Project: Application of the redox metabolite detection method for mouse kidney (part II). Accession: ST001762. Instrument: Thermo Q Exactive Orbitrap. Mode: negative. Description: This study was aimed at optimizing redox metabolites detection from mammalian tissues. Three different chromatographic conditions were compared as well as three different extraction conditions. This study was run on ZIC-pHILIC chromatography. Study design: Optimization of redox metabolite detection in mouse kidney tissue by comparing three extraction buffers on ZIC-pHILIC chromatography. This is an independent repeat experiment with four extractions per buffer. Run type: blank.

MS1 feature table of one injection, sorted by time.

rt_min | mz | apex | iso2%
4.74 | 234.872 | 2.7e4 | -
4.75 | 150.002 | 3.7e4 | -
4.75 | 523.832 | 3.7e4 | -
4.75 | 260.918 | 3.7e4 | -
4.75 | 219.940 | 3.3e4 | -
4.75 | 159.103 | 2.8e4 | -
4.75 | 221.082 | 2.7e4 | -
4.75 | 145.087 | 2.6e4 | -
4.77 | 170.082 | 5.4e4 | -
4.77 | 172.142 | 5.0e4 | -
4.77 | 127.040 | 4.7e4 | -
4.77 | 223.134 | 4.2e4 | -
4.77 | 111.009 | 3.0e4 | -
4.77 | 213.143 | 3.0e4 | -
4.77 | 192.103 | 2.7e4 | -
4.77 | 138.988 | 2.5e4 | -
4.80 | 257.240 | 3.8e4 | -
4.80 | 300.911 | 2.7e4 | -
4.82 | 72.970 | 5.7e4 | -
4.82 | 262.153 | 3.2e4 | -
4.82 | 221.182 | 3.2e4 | -
4.82 | 139.938 | 2.8e4 | -
4.82 | 290.029 | 2.5e4 | -
4.85 | 502.847 | 3.6e4 | -
4.85 | 101.981 | 3.3e4 | -
4.85 | 93.018 | 3.2e4 | -
4.87 | 149.061 | 3.5e4 | -
4.87 | 178.096 | 3.2e4 | -
4.90 | 206.047 | 5.3e4 | -
4.90 | 125.900 | 5.2e4 | -
4.90 | 137.024 | 5.1e4 | -
4.90 | 103.040 | 3.2e4 | -
4.90 | 321.210 | 3.1e4 | -
4.90 | 211.145 | 3.1e4 | -
4.90 | 335.902 | 2.5e4 | -
4.90 | 125.061 | 2.4e4 | -
4.92 | 182.010 | 5.5e4 | -
4.92 | 196.011 | 4.0e4 | -
4.92 | 275.935 | 3.6e4 | -
4.92 | 170.028 | 3.4e4 | -
4.92 | 219.940 | 3.3e4 | -
4.92 | 191.020 | 2.8e4 | -
4.92 | 260.918 | 2.8e4 | -
4.92 | 465.305 | 2.6e4 | -
4.92 | 123.009 | 2.4e4 | -
4.92 | 269.139 | 2.4e4 | -
4.95 | 169.087 | 5.7e4 | -
4.95 | 328.925 | 3.4e4 | -
4.95 | 156.955 | 3.3e4 | -
4.95 | 251.165 | 2.8e4 | -
4.95 | 154.015 | 2.5e4 | -
4.95 | 267.144 | 2.4e4 | -
4.97 | 314.887 | 3.5e4 | -
4.97 | 305.212 | 3.0e4 | -
4.97 | 111.009 | 2.5e4 | -
5.00 | 77.970 | 5.5e4 | -
5.00 | 132.924 | 3.7e4 | -
5.00 | 168.050 | 3.5e4 | -
5.00 | 277.144 | 3.0e4 | -
5.00 | 207.945 | 2.9e4 | -
5.00 | 265.163 | 2.9e4 | -
5.00 | 235.134 | 2.8e4 | -
5.00 | 156.952 | 2.7e4 | -
5.00 | 464.991 | 2.7e4 | -
5.00 | 424.870 | 2.5e4 | -
5.00 | 225.149 | 2.4e4 | -
5.02 | 234.150 | 3.2e4 | -
5.02 | 295.264 | 2.8e4 | -
5.02 | 239.129 | 2.8e4 | -
5.02 | 295.138 | 2.5e4 | -
5.05 | 94.993 | 4.9e4 | -
5.05 | 234.932 | 3.7e4 | -
5.05 | 442.834 | 3.5e4 | -
5.05 | 280.207 | 3.5e4 | -
5.05 | 127.897 | 3.2e4 | -
5.05 | 105.989 | 3.1e4 | -
5.05 | 206.163 | 2.9e4 | -
5.05 | 432.850 | 2.8e4 | -
5.05 | 234.872 | 2.7e4 | -
5.05 | 298.047 | 2.6e4 | -
5.07 | 122.033 | 4.7e4 | -
5.07 | 226.181 | 3.2e4 | -
5.07 | 246.930 | 2.7e4 | -
5.07 | 313.078 | 2.6e4 | -
5.07 | 96.009 | 2.5e4 | -
5.07 | 269.139 | 2.4e4 | -
5.10 | 159.103 | 3.3e4 | -
5.10 | 180.034 | 3.1e4 | -
5.10 | 111.009 | 2.9e4 | -
5.10 | 182.931 | 2.5e4 | -
5.10 | 92.026 | 2.4e4 | -
5.12 | 265.164 | 4.4e4 | -
5.12 | 234.158 | 4.0e4 | -
5.12 | 154.015 | 3.1e4 | -
5.12 | 72.993 | 3.1e4 | -
5.12 | 162.894 | 2.7e4 | -
5.12 | 136.974 | 2.6e4 | -
5.15 | 188.093 | 4.9e4 | -
5.15 | 135.030 | 4.7e4 | -
5.15 | 119.035 | 2.9e4 | -
5.15 | 254.907 | 2.9e4 | -
5.15 | 163.077 | 2.8e4 | -
5.15 | 322.892 | 2.6e4 | -
5.15 | 238.870 | 2.6e4 | -
5.15 | 277.931 | 2.6e4 | -
5.15 | 138.988 | 2.5e4 | -
5.15 | 278.929 | 2.5e4 | -
5.17 | 169.087 | 5.2e4 | -
5.17 | 213.143 | 4.3e4 | -
5.17 | 123.056 | 2.8e4 | -
5.17 | 267.144 | 2.7e4 | -
5.17 | 259.932 | 2.6e4 | -
5.17 | 105.056 | 2.6e4 | -
5.17 | 397.878 | 2.5e4 | -
5.17 | 221.082 | 2.5e4 | -
5.17 | 236.174 | 2.5e4 | -
5.20 | 137.967 | 4.5e4 | -
5.20 | 111.020 | 4.5e4 | -
5.20 | 526.819 | 3.1e4 | -
5.20 | 151.076 | 2.8e4 | -
5.20 | 313.079 | 2.6e4 | -
5.20 | 438.866 | 2.6e4 | -
5.20 | 542.793 | 2.5e4 | -
5.20 | 139.077 | 2.5e4 | -
5.22 | 166.023 | 4.6e4 | -
5.22 | 321.895 | 4.5e4 | -
5.22 | 160.970 | 3.1e4 | -
5.22 | 205.832 | 3.0e4 | -
5.22 | 84.991 | 2.8e4 | -
5.22 | 169.124 | 2.8e4 | -
5.22 | 125.061 | 2.7e4 | -
5.22 | 225.149 | 2.6e4 | -
5.22 | 482.348 | 2.6e4 | -
5.22 | 236.096 | 2.5e4 | -
5.25 | 196.867 | 4.1e4 | -
5.25 | 116.035 | 3.7e4 | -
5.25 | 237.950 | 3.2e4 | -
5.25 | 406.904 | 3.1e4 | -
5.25 | 312.011 | 2.8e4 | -
5.25 | 78.967 | 2.8e4 | -
5.25 | 149.061 | 2.8e4 | -
5.27 | 150.002 | 3.7e4 | -
5.27 | 214.833 | 3.7e4 | -
5.27 | 159.103 | 2.8e4 | -
5.27 | 152.035 | 2.7e4 | -
5.27 | 235.134 | 2.6e4 | -
5.27 | 169.135 | 2.4e4 | -
5.30 | 194.869 | 4.3e4 | -
5.30 | 122.025 | 3.9e4 | -
5.30 | 207.012 | 3.6e4 | -
5.30 | 431.031 | 3.5e4 | -
5.30 | 88.040 | 3.1e4 | -
5.30 | 178.096 | 3.0e4 | -
5.32 | 116.080 | 4.1e4 | -
5.32 | 246.930 | 3.8e4 | -
5.32 | 131.071 | 3.6e4 | -
5.32 | 96.009 | 3.3e4 | -
5.32 | 223.077 | 2.9e4 | -
5.32 | 279.907 | 2.7e4 | -
5.32 | 153.092 | 2.7e4 | -
5.32 | 283.256 | 2.4e4 | -
5.34 | 314.887 | 2.7e4 | -
5.35 | 98.025 | 5.5e4 | -
5.35 | 141.092 | 4.9e4 | -
5.35 | 156.955 | 4.6e4 | -
5.35 | 199.098 | 4.1e4 | -
5.35 | 111.045 | 3.7e4 | -
5.35 | 103.040 | 3.6e4 | -
5.35 | 272.883 | 3.1e4 | -
5.35 | 207.945 | 3.1e4 | -
5.35 | 234.932 | 3.0e4 | -
5.35 | 132.868 | 3.0e4 | -
5.35 | 145.087 | 2.9e4 | -
5.35 | 440.861 | 2.8e4 | -
5.35 | 305.082 | 2.7e4 | -
5.35 | 235.182 | 2.6e4 | -
5.35 | 182.931 | 2.5e4 | -
5.35 | 480.865 | 2.5e4 | -
5.35 | 267.143 | 2.4e4 | -
5.37 | 187.098 | 4.3e4 | -
5.37 | 159.066 | 4.0e4 | -
5.37 | 156.952 | 3.8e4 | -
5.37 | 298.157 | 3.2e4 | -
5.40 | 105.989 | 3.3e4 | -
5.40 | 114.020 | 3.2e4 | -
5.40 | 154.015 | 3.1e4 | -
5.40 | 110.025 | 3.0e4 | -
5.40 | 211.134 | 2.9e4 | -
5.40 | 237.950 | 2.7e4 | -
5.42 | 300.911 | 3.6e4 | -
5.42 | 78.967 | 3.5e4 | -
5.42 | 361.888 | 3.0e4 | -
5.42 | 394.852 | 2.5e4 | -
5.42 | 239.129 | 2.5e4 | -
5.42 | 193.123 | 2.5e4 | -
5.42 | 170.119 | 2.4e4 | -
5.45 | 169.123 | 4.0e4 | -
5.45 | 122.025 | 2.8e4 | -
5.45 | 138.988 | 2.8e4 | -
5.45 | 249.171 | 2.6e4 | -
